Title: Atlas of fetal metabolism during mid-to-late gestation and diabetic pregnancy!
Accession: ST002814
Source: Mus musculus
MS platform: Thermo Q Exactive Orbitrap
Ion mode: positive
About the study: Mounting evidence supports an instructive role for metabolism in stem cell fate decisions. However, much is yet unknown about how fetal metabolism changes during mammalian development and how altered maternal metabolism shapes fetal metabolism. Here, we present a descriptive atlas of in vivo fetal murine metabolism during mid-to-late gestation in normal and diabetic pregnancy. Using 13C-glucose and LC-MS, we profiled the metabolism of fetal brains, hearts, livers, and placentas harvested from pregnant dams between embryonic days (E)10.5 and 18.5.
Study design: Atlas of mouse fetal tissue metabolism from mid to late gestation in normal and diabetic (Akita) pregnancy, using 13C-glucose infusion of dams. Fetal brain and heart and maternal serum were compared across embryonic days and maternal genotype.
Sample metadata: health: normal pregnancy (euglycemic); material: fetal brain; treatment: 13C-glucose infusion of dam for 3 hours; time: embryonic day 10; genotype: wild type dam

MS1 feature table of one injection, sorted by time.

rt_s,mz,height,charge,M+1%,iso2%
536,290.2672,1.5e4,-,-,-
536,213.0149,1.4e4,-,-,-
539,136.0612,1.6e5,-,-,-
539,338.0842,1.2e5,1,14,8
539,144.9815,1.1e5,-,-,-
539,205.0810,8.0e4,-,-,-
539,481.8820,5.1e4,-,-,-
539,492.0057,4.2e4,-,-,-
539,120.9658,4.2e4,-,-,-
539,402.0541,4.0e4,-,-,-
539,218.9832,3.6e4,-,-,-
539,557.8766,3.4e4,-,-,-
539,337.1136,3.1e4,-,-,-
539,300.9819,2.5e4,-,-,-
539,233.1119,2.4e4,-,-,-
539,618.6974,2.4e4,-,-,-
539,579.8579,1.6e4,-,-,-
543,416.8581,2.4e5,-,-,-
543,196.9602,1.8e5,-,-,-
543,433.8847,1.8e5,-,-,-
543,324.0573,1.7e5,1,13,-
543,98.9842,1.6e5,-,-,-
543,438.8400,1.4e5,-,-,-
543,186.1593,8.6e4,-,-,-
543,140.0101,6.9e4,-,-,-
543,116.0105,5.2e4,-,-,-
543,531.8613,5.2e4,-,-,-
543,705.9369,5.2e4,-,-,-
543,514.8348,5.1e4,-,-,-
543,400.8984,4.4e4,-,-,-
543,88.1122,4.4e4,-,-,-
543,218.9419,4.4e4,-,-,-
543,588.0839,3.9e4,-,-,-
543,207.0046,3.1e4,-,-,-
543,109.0283,2.8e4,-,-,-
543,528.8356,2.8e4,-,-,-
543,430.8592,2.7e4,-,-,-
543,366.0789,2.4e4,-,-,-
543,629.8373,2.3e4,-,-,-
546,279.0461,2.3e5,-,-,-
546,190.1065,2.2e5,1,9,-
546,617.9457,1.3e5,-,-,-
546,414.8819,1.1e5,1,15,-
546,618.1962,9.2e4,-,-,-
546,617.8201,9.1e4,2,84,-
546,336.8923,8.2e4,-,-,-
546,353.9186,6.2e4,-,-,-
546,706.3662,5.1e4,-,-,-
546,545.0416,4.2e4,-,-,-
546,469.0473,4.2e4,-,-,-
546,414.8947,3.2e4,-,-,-
546,142.0857,2.7e4,-,-,-
546,262.0910,2.6e4,-,-,-
546,260.0518,2.6e4,-,-,-
546,654.7661,2.5e4,-,-,-
546,181.0701,2.1e4,-,-,-
546,346.0388,2.1e4,-,-,-
546,452.0818,2.0e4,-,-,-
546,705.7935,1.8e4,-,-,-
546,321.1273,1.8e4,-,-,-
546,279.6846,1.8e4,-,-,-
546,454.8140,1.6e4,-,-,-
546,626.8119,1.6e4,-,-,-
546,179.0478,1.5e4,-,-,-
546,202.1064,1.2e4,-,-,-
549,198.0753,2.4e5,1,22,14
549,227.2218,1.8e5,1,14,-
549,243.0252,1.6e5,1,19,15
549,244.0779,1.2e5,-,-,-
549,618.0708,1.2e5,-,-,-
549,212.1245,9.0e4,-,-,-
549,152.0700,9.0e4,-,-,-
549,212.1308,8.8e4,-,-,-
549,215.1014,7.6e4,-,-,-
549,706.0801,5.0e4,-,-,-
549,184.1022,4.4e4,-,-,-
549,618.5727,3.4e4,-,-,-
549,249.0453,2.8e4,-,-,-
549,281.0721,2.6e4,-,-,-
549,549.6199,2.2e4,-,-,-
549,536.8169,2.2e4,-,-,-
549,706.6522,2.1e4,-,-,-
549,153.0733,2.1e4,-,-,-
549,436.8764,2.0e4,-,-,-
549,184.0073,2.0e4,-,-,-
549,264.0884,1.7e4,-,-,-
549,225.0149,1.6e4,-,-,-
549,460.8215,1.6e4,-,-,-
549,178.0579,1.5e4,-,-,-
549,110.0599,1.5e4,-,-,-
549,349.1957,1.1e4,-,-,-
552,191.0654,3.0e5,1,9,-
552,261.0356,2.8e5,1,24,17
552,278.0621,1.2e5,-,-,-
552,283.0175,1.1e5,1,29,19
552,267.0556,4.8e4,-,-,-
552,228.1220,4.8e4,-,-,-
552,617.6948,4.5e4,-,-,-
552,338.9000,3.6e4,-,-,-
552,212.1107,3.1e4,-,-,-
